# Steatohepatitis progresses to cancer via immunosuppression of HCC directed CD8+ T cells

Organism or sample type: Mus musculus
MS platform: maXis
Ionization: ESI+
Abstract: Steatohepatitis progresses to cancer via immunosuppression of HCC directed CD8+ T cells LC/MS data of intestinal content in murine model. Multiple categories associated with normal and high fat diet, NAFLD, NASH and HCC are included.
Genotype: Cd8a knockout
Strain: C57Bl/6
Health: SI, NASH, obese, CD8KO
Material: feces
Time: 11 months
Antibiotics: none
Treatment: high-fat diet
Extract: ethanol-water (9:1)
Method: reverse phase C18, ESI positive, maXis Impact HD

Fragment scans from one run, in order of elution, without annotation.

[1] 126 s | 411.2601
116.0721 <70>; 171.1509 <57>; 213.1233 <999>; 214.1284 <96>; 229.1559 <61>; 244.1287 <292>; 411.2598 <84>

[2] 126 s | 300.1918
86.0978 <204>; 110.0720 <84>; 116.0737 <46>; 126.0610 <53>; 136.0632 <137>; 141.1047 <217>; 147.0749 <77>; 147.1180 <48>; 151.1332 <43>; 157.1059 <48>; 169.0976 <347>; 179.1039 <45>; 185.1339 <46>; 186.1319 <52>; 187.1089 <54>; 189.1190 <51>; 199.1782 <243>; 212.1002 <58>; 217.0864 <46>; 227.1750 <261>; 229.1098 <54>; 229.1553 <612>; 230.1601 <132>; 272.1753 <44>; 282.1751 <63>; 284.1663 <43>; 290.1035 <56>; 300.1911 <999>

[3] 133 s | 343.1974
86.0991 <340>; 110.0741 <66>; 116.0715 <206>; 129.1039 <58>; 141.1025 <58>; 155.0812 <60>; 173.0934 <62>; 175.1092 <83>; 183.1119 <68>; 185.0912 <100>; 199.1808 <98>; 200.1403 <205>; 201.1221 <69>; 212.1014 <161>; 213.0867 <167>; 215.1406 <65>; 227.1746 <129>; 228.1342 <149>; 229.1143 <140>; 229.1541 <999>; 230.1561 <69>; 244.1687 <126>; 245.1516 <76>; 297.1913 <75>; 325.1840 <56>; 326.1732 <77>; 341.2183 <183>; 343.1954 <532>

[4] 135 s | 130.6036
84.0829 <746>; 85.0854 <45>; 86.0982 <999>; 114.0923 <46>

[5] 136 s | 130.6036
84.0489 <111>; 84.0833 <508>; 85.0773 <43>; 86.0986 <999>; 87.1049 <125>; 108.0927 <45>

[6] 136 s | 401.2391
86.0981 <70>; 116.0719 <113>; 145.0971 <42>; 173.0943 <87>; 187.1079 <159>; 215.1406 <64>; 217.1182 <53>; 229.1545 <999>; 230.1576 <93>; 247.1299 <43>; 401.2388 <131>

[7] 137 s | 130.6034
84.0832 <886>; 85.0874 <50>; 86.0982 <999>; 101.1072 <69>; 112.0875 <42>

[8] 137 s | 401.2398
116.0724 <82>; 129.1015 <49>; 173.0915 <170>; 187.1073 <102>; 215.1380 <44>; 229.1550 <999>; 230.1585 <119>; 401.2368 <147>

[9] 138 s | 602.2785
127.0881 <44>; 136.0780 <34>; 145.0601 <44>; 155.0822 <91>; 183.1480 <29>; 212.1035 <34>; 215.1384 <33>; 229.1552 <646>; 230.1586 <73>; 242.0794 <54>; 286.1762 <133>; 318.1263 <48>; 343.1969 <42>; 356.1185 <29>; 374.1315 <59>; 599.3137 <32>; 600.3142 <33>; 602.2778 <999>

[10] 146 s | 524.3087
120.0804 <44>; 183.1496 <94>; 213.1243 <65>; 217.1183 <381>; 314.1708 <999>; 315.1757 <192>; 522.2582 <107>; 524.3071 <668>

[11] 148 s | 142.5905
84.0847 <519>; 85.0679 <149>; 86.0993 <61>; 92.0488 <145>; 95.0507 <118>; 110.0718 <999>; 111.0766 <416>; 113.9667 <92>; 131.9750 <88>; 134.0792 <362>; 135.0798 <126>

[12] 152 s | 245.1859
84.0465 <55>; 86.0993 <999>; 110.0737 <48>; 116.0698 <47>; 129.1070 <80>; 130.0480 <54>; 132.1019 <57>; 147.1142 <42>; 175.1228 <58>; 182.1225 <46>; 187.1444 <167>; 215.1379 <90>; 228.1280 <48>; 245.1855 <652>

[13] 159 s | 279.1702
83.0619 <58>; 84.0830 <53>; 86.0988 <999>; 116.0723 <113>; 120.0808 <127>; 121.0843 <100>; 129.1016 <63>; 130.0859 <53>; 132.1071 <50>; 136.0752 <42>; 138.0596 <58>; 147.1100 <41>; 156.0804 <70>; 157.0997 <43>; 166.0886 <114>; 173.1298 <67>; 175.8762 <42>; 197.1278 <42>; 205.1221 <50>; 232.0945 <300>; 233.1028 <52>; 233.1629 <47>; 244.1229 <70>; 255.1496 <63>; 260.1891 <42>; 269.1748 <45>; 270.1066 <45>; 279.1691 <602>

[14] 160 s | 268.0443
84.0414 <133>; 86.1004 <298>; 94.0679 <185>; 110.0723 <944>; 115.0838 <142>; 120.0846 <319>; 124.0061 <133>; 129.1048 <327>; 130.0633 <174>; 130.0889 <145>; 138.0388 <316>; 147.1129 <177>; 148.0397 <171>; 153.1355 <133>; 156.0755 <258>; 169.0780 <133>; 175.1206 <174>; 186.0978 <180>; 195.1156 <148>; 201.0560 <249>; 211.0479 <188>; 213.1514 <162>; 223.1541 <185>; 234.0512 <243>; 246.0500 <999>; 251.1471 <269>; 255.0509 <597>; 255.1082 <301>

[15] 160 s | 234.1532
85.0514 <52>; 86.0993 <999>; 87.0930 <56>; 90.0543 <54>; 110.0753 <308>; 112.0906 <64>; 116.0732 <64>; 120.0625 <61>; 120.0824 <137>; 126.1318 <78>; 129.1018 <61>; 130.0644 <94>; 130.0833 <83>; 132.1039 <66>; 136.0772 <92>; 156.0767 <832>; 157.0833 <123>; 162.0785 <56>; 162.1154 <104>; 195.1132 <63>; 195.9943 <89>; 199.1837 <109>; 200.0429 <66>; 202.1236 <118>; 226.1218 <99>; 227.1107 <123>; 231.1055 <76>; 234.1512 <530>

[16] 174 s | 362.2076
86.0989 <208>; 104.0544 <54>; 110.0763 <53>; 116.0713 <534>; 120.0826 <893>; 121.0869 <50>; 132.1039 <49>; 159.0916 <83>; 201.1246 <277>; 202.1262 <85>; 213.1248 <215>; 215.1396 <116>; 217.1343 <409>; 218.1347 <86>; 219.1503 <50>; 221.1314 <48>; 229.1199 <303>; 230.1205 <126>; 245.1297 <266>; 246.1347 <53>; 247.1450 <752>; 248.1469 <80>; 263.1394 <671>; 264.1430 <110>; 343.2138 <42>; 345.1804 <84>; 360.1943 <514>; 362.2069 <999>

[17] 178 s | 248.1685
84.0825 <59>; 86.0989 <999>; 104.0544 <41>; 110.0727 <313>; 129.1024 <57>; 156.0773 <455>; 175.1177 <46>; 199.1809 <176>; 226.1363 <50>; 227.1744 <70>; 248.1685 <441>

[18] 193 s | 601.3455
86.0991 <64>; 120.0834 <83>; 136.0748 <57>; 194.1182 <48>; 197.1293 <111>; 199.1790 <69>; 212.1308 <166>; 213.1254 <103>; 215.1393 <222>; 229.1537 <166>; 230.1396 <185>; 245.1135 <87>; 248.1485 <72>; 261.1604 <88>; 291.1726 <75>; 309.1837 <149>; 326.2102 <214>; 327.1911 <63>; 517.3062 <98>; 547.3109 <78>; 548.3113 <69>; 565.3253 <185>; 583.3259 <54>; 598.2702 <69>; 598.3142 <105>; 599.3242 <175>; 599.3815 <62>; 601.3459 <999>

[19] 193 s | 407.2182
84.0471 <274>; 84.0829 <301>; 86.0986 <999>; 110.0729 <195>; 116.0690 <215>; 120.0823 <843>; 128.1087 <648>; 129.1044 <308>; 132.1017 <190>; 136.0783 <371>; 147.1110 <342>; 201.1314 <147>; 215.1377 <206>; 217.1134 <170>; 230.1383 <193>; 243.1379 <147>; 245.1861 <274>; 249.1227 <215>; 277.1149 <236>; 287.1953 <863>; 288.1945 <199>; 294.1818 <217>; 389.2174 <193>; 398.2025 <752>; 398.7039 <349>; 405.2210 <435>; 405.2676 <213>; 407.2206 <883>

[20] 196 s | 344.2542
84.0837 <144>; 86.0990 <808>; 87.1027 <129>; 110.0738 <84>; 116.0727 <141>; 120.0840 <111>; 136.0783 <69>; 147.1120 <131>; 183.1502 <195>; 185.1649 <452>; 186.1709 <97>; 199.1829 <269>; 211.1452 <181>; 213.1587 <945>; 214.1624 <219>; 227.1764 <326>; 229.1567 <848>; 230.1590 <143>; 231.1691 <88>; 239.1320 <79>; 244.1660 <121>; 245.1862 <228>; 272.1730 <95>; 286.1833 <69>; 336.1899 <71>; 342.2390 <999>; 342.7385 <121>; 344.2527 <510>

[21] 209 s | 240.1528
83.0660 <124>; 86.0967 <737>; 87.1029 <90>; 110.0729 <999>; 111.0738 <90>; 120.0755 <96>; 120.0832 <103>; 156.0806 <79>; 161.1117 <107>; 166.0644 <234>; 170.0580 <110>; 178.1367 <307>; 179.0810 <162>; 183.1082 <76>; 184.0856 <90>; 201.0818 <100>; 207.1655 <96>; 216.0766 <158>; 217.1535 <117>; 218.1328 <83>; 218.1510 <127>; 221.1197 <96>; 221.1692 <86>; 223.1256 <79>; 223.1575 <455>; 224.1506 <76>; 230.0950 <107>; 232.1207 <83>

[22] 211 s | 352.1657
84.0842 <143>; 86.1008 <416>; 104.0592 <85>; 116.0732 <173>; 120.0815 <999>; 121.0852 <182>; 130.0691 <118>; 145.0477 <72>; 156.0764 <79>; 157.1293 <74>; 159.0935 <248>; 160.0954 <135>; 166.0855 <74>; 170.0618 <131>; 171.1145 <74>; 183.1132 <77>; 183.1525 <74>; 185.1293 <181>; 188.0724 <712>; 189.0794 <102>; 201.1230 <168>; 205.1004 <322>; 234.1322 <79>; 257.1869 <82>; 261.1387 <79>; 335.1436 <141>; 336.1317 <77>; 352.1641 <756>

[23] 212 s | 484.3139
86.0983 <138>; 110.0739 <49>; 143.0853 <61>; 159.0949 <43>; 180.0999 <40>; 215.1396 <118>; 229.1552 <999>; 230.1555 <120>; 305.2148 <76>; 342.2335 <73>; 466.2574 <48>; 481.3025 <43>; 484.3134 <247>

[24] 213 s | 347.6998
84.0836 <137>; 86.0988 <462>; 104.0557 <85>; 110.0738 <147>; 116.0640 <70>; 120.0826 <999>; 121.0873 <97>; 129.1032 <753>; 141.1057 <100>; 166.0872 <112>; 167.0880 <117>; 169.1376 <92>; 170.0602 <89>; 186.1269 <391>; 201.1239 <79>; 219.0781 <90>; 219.1504 <440>; 219.7951 <84>; 247.1426 <348>; 248.1499 <72>; 263.1392 <639>; 264.1436 <154>; 265.1114 <94>; 298.1633 <105>; 345.7057 <84>; 345.9277 <82>; 346.1786 <104>; 347.7026 <442>

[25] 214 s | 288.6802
86.0994 <373>; 93.0464 <64>; 110.0727 <891>; 116.0716 <999>; 117.0676 <49>; 123.1202 <49>; 132.1045 <43>; 135.0832 <53>; 142.9832 <42>; 149.0200 <59>; 150.0981 <45>; 159.0945 <70>; 173.1318 <78>; 178.1365 <99>; 179.0913 <45>; 179.1426 <131>; 183.8679 <43>; 223.1547 <412>; 224.0538 <61>; 224.1612 <70>; 235.1134 <45>; 251.1490 <389>; 252.1552 <155>; 258.1332 <41>; 269.1916 <54>; 283.1754 <49>

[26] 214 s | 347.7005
84.0841 <176>; 86.0981 <403>; 116.0723 <175>; 120.0826 <988>; 121.0839 <98>; 129.1037 <999>; 130.1055 <174>; 131.0766 <76>; 143.1207 <71>; 156.0806 <98>; 157.1369 <95>; 185.1297 <97>; 186.1236 <413>; 201.1237 <130>; 219.1497 <943>; 220.1531 <162>; 227.1771 <80>; 229.1479 <77>; 247.1425 <609>; 263.1387 <989>; 264.1378 <79>; 266.1558 <69>; 333.1890 <197>; 338.1945 <66>; 339.1995 <71>; 339.6825 <80>; 346.1668 <94>; 347.6984 <879>

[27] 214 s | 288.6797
86.0976 <334>; 110.0729 <911>; 116.0443 <51>; 116.0720 <999>; 117.0768 <74>; 119.0482 <47>; 120.0567 <42>; 130.0669 <64>; 159.0977 <81>; 166.0644 <66>; 166.0937 <54>; 167.1515 <43>; 171.1352 <50>; 173.1272 <45>; 175.1107 <43>; 178.1333 <162>; 183.9851 <53>; 192.0750 <65>; 200.1365 <43>; 223.1558 <379>; 224.1487 <58>; 233.1177 <50>; 237.0941 <49>; 244.1452 <54>; 251.1499 <500>; 252.1150 <49>; 252.1517 <89>; 269.1379 <49>

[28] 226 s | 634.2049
86.1000 <45>; 126.0262 <60>; 395.2521 <68>; 500.2165 <126>; 518.2263 <120>; 534.2184 <55>; 536.2346 <999>; 537.2372 <179>; 538.2402 <70>; 554.2512 <111>; 555.2369 <41>

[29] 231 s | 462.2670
86.0964 <55>; 119.0885 <78>; 125.0988 <62>; 126.0242 <149>; 145.1009 <58>; 147.0781 <47>; 157.1076 <77>; 159.1185 <174>; 175.1476 <61>; 197.1306 <46>; 199.1459 <96>; 203.1411 <48>; 208.0646 <101>; 217.1381 <54>; 229.1517 <65>; 245.1164 <275>; 249.1831 <54>; 267.1626 <49>; 298.1145 <54>; 300.1262 <55>; 319.2399 <65>; 336.2405 <46>; 337.2575 <206>; 338.1463 <70>; 439.7873 <53>; 460.2452 <149>; 460.2756 <75>; 462.2662 <999>

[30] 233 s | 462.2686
81.0721 <147>; 86.1009 <88>; 101.0745 <88>; 126.0233 <227>; 133.1022 <227>; 139.1121 <112>; 142.0243 <99>; 143.0877 <88>; 146.1108 <91>; 147.1167 <195>; 157.1058 <208>; 159.1159 <91>; 185.1281 <104>; 197.1308 <118>; 199.1481 <91>; 208.0608 <110>; 245.1161 <120>; 249.1494 <131>; 253.1978 <96>; 267.1551 <152>; 281.1904 <139>; 300.1424 <102>; 303.1640 <88>; 337.2497 <411>; 374.2446 <131>; 414.2514 <155>; 460.2445 <163>; 462.2726 <999>

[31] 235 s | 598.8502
86.0974 <112>; 126.0240 <84>; 157.1333 <81>; 159.0879 <84>; 199.1096 <112>; 215.1337 <96>; 229.1555 <141>; 242.1517 <282>; 275.1720 <93>; 327.2340 <205>; 342.1257 <119>; 355.2339 <203>; 413.2293 <85>; 421.7356 <96>; 462.2711 <256>; 480.2738 <219>; 518.2145 <102>; 536.2375 <233>; 537.2405 <233>; 554.2464 <760>; 555.2499 <999>; 556.1854 <81>; 556.2473 <298>; 572.2600 <225>; 573.2726 <191>; 574.2571 <133>; 597.3414 <79>; 598.8503 <568>

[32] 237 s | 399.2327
84.0472 <161>; 116.0728 <999>; 120.0819 <415>; 124.1226 <102>; 126.0543 <110>; 131.0993 <125>; 133.0670 <110>; 144.0505 <157>; 164.1196 <125>; 174.1264 <121>; 181.0952 <110>; 211.1453 <106>; 217.1330 <219>; 223.1627 <168>; 226.1260 <137>; 227.1014 <129>; 229.1515 <114>; 238.1385 <110>; 243.1317 <114>; 255.1808 <121>; 261.2529 <165>; 262.1724 <106>; 282.1942 <106>; 288.2028 <114>; 317.8802 <180>; 328.2077 <110>; 330.1982 <118>; 342.1775 <165>

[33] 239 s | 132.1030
86.0996 <844>; 87.1050 <119>; 132.1016 <999>

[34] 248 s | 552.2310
86.0977 <17>; 120.0829 <19>; 134.1010 <18>; 147.0744 <18>; 159.1203 <15>; 167.1226 <15>; 211.1373 <19>; 215.1378 <43>; 228.1501 <17>; 229.1578 <26>; 284.0440 <15>; 326.2049 <26>; 358.0883 <22>; 411.2665 <34>; 427.2467 <18>; 439.2872 <17>; 454.2396 <15>; 490.1895 <16>; 516.2065 <78>; 517.2045 <19>; 518.2149 <24>; 526.9781 <30>; 534.2212 <154>; 535.2235 <44>; 536.2305 <62>; 537.2424 <17>; 540.2714 <15>; 552.2330 <999>

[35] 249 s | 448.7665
84.0478 <165>; 86.0970 <148>; 101.0741 <129>; 116.0723 <999>; 120.0822 <228>; 121.0865 <65>; 126.0568 <103>; 167.1197 <59>; 171.1511 <474>; 195.1134 <119>; 199.1436 <420>; 200.1494 <66>; 217.1315 <147>; 226.1205 <101>; 227.1026 <138>; 233.1673 <74>; 242.1478 <64>; 245.1283 <150>; 292.1684 <164>; 341.1887 <97>; 342.1819 <179>; 349.7014 <114>; 350.2043 <72>; 359.2148 <85>; 360.2118 <65>; 375.2362 <72>; 427.2686 <74>; 446.2931 <68>

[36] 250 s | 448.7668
84.0459 <113>; 86.0991 <124>; 101.0724 <110>; 116.0721 <999>; 120.0805 <248>; 129.0692 <46>; 167.1201 <101>; 171.1500 <405>; 195.1158 <84>; 199.1434 <394>; 200.1463 <71>; 217.1348 <230>; 226.1199 <111>; 227.1019 <228>; 228.1072 <45>; 244.1295 <63>; 245.1256 <248>; 279.1771 <52>; 292.1677 <143>; 341.1807 <80>; 342.1806 <352>; 343.1815 <83>; 349.6994 <238>; 350.2006 <71>; 359.2109 <55>; 391.2418 <60>; 391.7421 <98>; 427.2691 <184>

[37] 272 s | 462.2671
126.0233 <110>; 147.1142 <21>; 159.1186 <64>; 161.1332 <41>; 173.1349 <34>; 175.1504 <23>; 183.1197 <29>; 185.1333 <40>; 187.1482 <22>; 208.0667 <32>; 209.1328 <47>; 213.1652 <37>; 225.1564 <23>; 227.1166 <25>; 227.1805 <50>; 228.1482 <23>; 239.1825 <28>; 240.1826 <28>; 241.1935 <26>; 242.1988 <22>; 262.1139 <23>; 295.1979 <24>; 295.2491 <31>; 319.2381 <45>; 337.2528 <173>; 338.2510 <27>; 430.2901 <43>; 462.2666 <999>

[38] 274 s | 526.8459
126.0226 <255>; 129.1066 <93>; 133.0898 <91>; 142.0793 <109>; 145.1049 <101>; 147.1150 <135>; 175.1503 <99>; 199.1457 <208>; 200.1475 <89>; 227.1449 <135>; 253.1966 <109>; 293.2318 <97>; 319.2389 <123>; 337.2552 <599>; 356.2373 <91>; 462.2671 <999>; 463.2739 <125>; 464.2725 <166>; 480.2784 <346>; 483.2574 <105>; 483.3630 <350>; 498.2924 <384>; 499.2961 <111>; 501.3768 <220>; 516.3021 <164>; 517.3038 <139>; 519.3857 <142>; 520.2655 <140>

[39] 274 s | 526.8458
102.0686 <199>; 126.0221 <307>; 148.0057 <329>; 199.1547 <230>; 208.0665 <183>; 213.1630 <180>; 227.1465 <375>; 229.1554 <208>; 295.2104 <180>; 295.2462 <180>; 319.2442 <447>; 337.2566 <627>; 338.2549 <226>; 339.2675 <186>; 462.2036 <226>; 462.2685 <999>; 463.2801 <406>; 474.2444 <195>; 480.2820 <720>; 481.2812 <341>; 482.2403 <245>; 484.2437 <270>; 498.2953 <335>; 499.2898 <301>; 516.2952 <571>; 520.2638 <205>; 520.3823 <192>; 522.2464 <242>

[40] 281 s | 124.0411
99.0613 <82>; 124.0417 <999>

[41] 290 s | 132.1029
86.0988 <999>; 99.0096 <77>; 108.9541 <42>; 132.1037 <699>

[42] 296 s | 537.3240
126.0256 <69>; 132.1087 <48>; 148.0046 <47>; 173.1340 <58>; 199.1529 <61>; 269.1815 <56>; 287.2207 <59>; 337.2544 <69>; 355.2507 <65>; 356.2617 <47>; 358.2111 <50>; 373.2758 <56>; 411.2492 <59>; 412.3012 <179>; 413.3041 <52>; 418.2373 <50>; 443.2162 <50>; 483.3293 <53>; 484.2549 <56>; 499.2766 <48>; 519.3424 <105>; 521.3018 <69>; 534.2547 <49>; 534.2922 <80>; 534.7429 <46>; 535.2766 <84>; 535.3128 <49>; 537.3205 <999>

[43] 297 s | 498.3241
108.0495 <257>; 126.0243 <159>; 171.1194 <114>; 199.1485 <111>; 208.0655 <111>; 213.1658 <100>; 295.2405 <172>; 309.2596 <152>; 319.2411 <168>; 337.2532 <600>; 338.2533 <149>; 355.2610 <104>; 380.2926 <469>; 381.2922 <122>; 398.3041 <211>; 442.2961 <234>; 444.2960 <390>; 445.2957 <134>; 460.2480 <135>; 460.3070 <137>; 462.2635 <239>; 462.3064 <375>; 478.2610 <231>; 478.3188 <125>; 480.2844 <506>; 481.2836 <135>; 482.2924 <106>; 498.3235 <999>

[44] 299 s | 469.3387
119.0888 <24>; 148.0776 <21>; 161.1317 <17>; 177.1013 <19>; 187.1484 <18>; 199.0913 <23>; 252.1093 <19>; 269.1723 <15>; 337.2591 <16>; 341.1650 <17>; 355.1821 <21>; 365.6677 <16>; 373.2699 <22>; 391.3203 <16>; 406.1746 <16>; 407.2163 <26>; 427.2468 <28>; 428.4047 <20>; 431.3311 <25>; 449.3247 <18>; 450.3280 <22>; 466.2768 <24>; 466.8488 <18>; 467.2003 <44>; 467.2482 <26>; 467.2919 <24>; 467.3371 <17>; 469.3405 <999>

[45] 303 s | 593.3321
138.0563 <43>; 204.0837 <61>; 270.1365 <40>; 271.1402 <46>; 285.1640 <54>; 286.1637 <60>; 301.1546 <40>; 343.1656 <898>; 344.1734 <650>; 345.1756 <206>; 466.2290 <54>; 467.2369 <51>; 468.2497 <135>; 469.2469 <58>; 470.2687 <63>; 590.3069 <42>; 591.3176 <393>; 593.3325 <999>

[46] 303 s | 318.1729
81.9481 <145>; 95.0903 <206>; 119.0834 <186>; 121.1073 <136>; 124.1295 <140>; 125.1010 <165>; 156.0793 <128>; 159.0022 <153>; 163.1504 <124>; 169.1023 <223>; 172.1706 <173>; 177.1423 <161>; 184.0769 <173>; 188.0723 <140>; 196.1702 <124>; 199.1319 <136>; 203.0743 <145>; 216.1280 <173>; 237.1331 <305>; 251.1544 <178>; 260.1525 <153>; 263.1673 <145>; 282.2154 <124>; 283.7419 <128>; 288.1496 <136>; 297.1466 <301>; 301.1479 <239>; 318.1732 <999>

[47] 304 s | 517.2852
123.0824 <71>; 145.1028 <47>; 148.0059 <159>; 161.1326 <67>; 171.1169 <46>; 185.1332 <117>; 199.1538 <60>; 208.0626 <45>; 213.1654 <69>; 215.1824 <49>; 227.1414 <64>; 239.1847 <48>; 241.1962 <44>; 337.2508 <69>; 353.1393 <40>; 355.2602 <52>; 393.2423 <46>; 462.2706 <185>; 463.2505 <999>; 464.2555 <236>; 465.2528 <64>; 474.3609 <60>; 480.2747 <186>; 481.2594 <409>; 482.2691 <125>; 499.2849 <47>; 502.2586 <56>; 515.2778 <68>

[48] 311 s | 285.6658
109.1019 <132>; 124.0709 <90>; 142.0800 <84>; 153.0944 <108>; 162.0674 <90>; 167.1451 <87>; 169.0698 <84>; 170.0913 <84>; 171.0852 <108>; 191.1203 <102>; 203.0639 <153>; 206.1201 <287>; 214.0999 <123>; 215.1190 <147>; 224.1247 <999>; 225.1308 <87>; 233.0679 <96>; 233.1348 <257>; 239.1772 <96>; 242.1358 <374>; 251.1425 <353>; 252.1256 <99>; 252.7549 <90>; 260.1494 <290>; 263.1475 <174>; 269.1067 <117>; 272.1517 <335>; 283.1569 <96>

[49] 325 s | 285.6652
81.0756 <59>; 85.0643 <48>; 119.0868 <47>; 128.0614 <50>; 161.1321 <72>; 167.0431 <57>; 167.0927 <47>; 178.0828 <47>; 181.0961 <53>; 183.0309 <55>; 190.0986 <56>; 191.1033 <76>; 196.1022 <47>; 205.0993 <91>; 206.1165 <121>; 209.1169 <55>; 214.1107 <54>; 215.1191 <383>; 220.1232 <66>; 224.1245 <999>; 225.1328 <72>; 233.1304 <525>; 242.1389 <117>; 260.1449 <160>; 261.1524 <51>; 263.1489 <386>; 272.1529 <439>; 274.1594 <65>

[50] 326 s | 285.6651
95.0880 <86>; 131.0852 <77>; 189.1647 <58>; 196.1125 <74>; 203.1059 <67>; 205.1011 <110>; 206.1156 <75>; 211.1163 <60>; 215.1189 <285>; 224.1263 <823>; 225.1257 <56>; 232.1148 <63>; 233.1314 <808>; 235.1279 <90>; 242.1369 <200>; 245.1398 <143>; 251.1363 <131>; 253.1342 <71>; 254.1465 <183>; 260.1471 <473>; 262.1411 <62>; 262.8578 <92>; 263.1148 <69>; 263.1526 <495>; 263.2917 <67>; 272.1551 <999>; 274.1579 <502>; 283.1647 <121>

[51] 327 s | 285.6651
123.1166 <75>; 131.8293 <66>; 133.0995 <63>; 161.0913 <70>; 181.0854 <102>; 196.1040 <61>; 197.0379 <82>; 197.1041 <91>; 198.1011 <101>; 206.1133 <92>; 215.1205 <441>; 223.9162 <63>; 224.1238 <999>; 225.1292 <62>; 233.1311 <616>; 242.1335 <164>; 245.1459 <80>; 250.1232 <71>; 251.1425 <147>; 254.1461 <134>; 260.1471 <278>; 262.8520 <228>; 263.1521 <800>; 271.1240 <178>; 272.1566 <683>; 274.1546 <305>; 275.1648 <70>; 283.1626 <83>
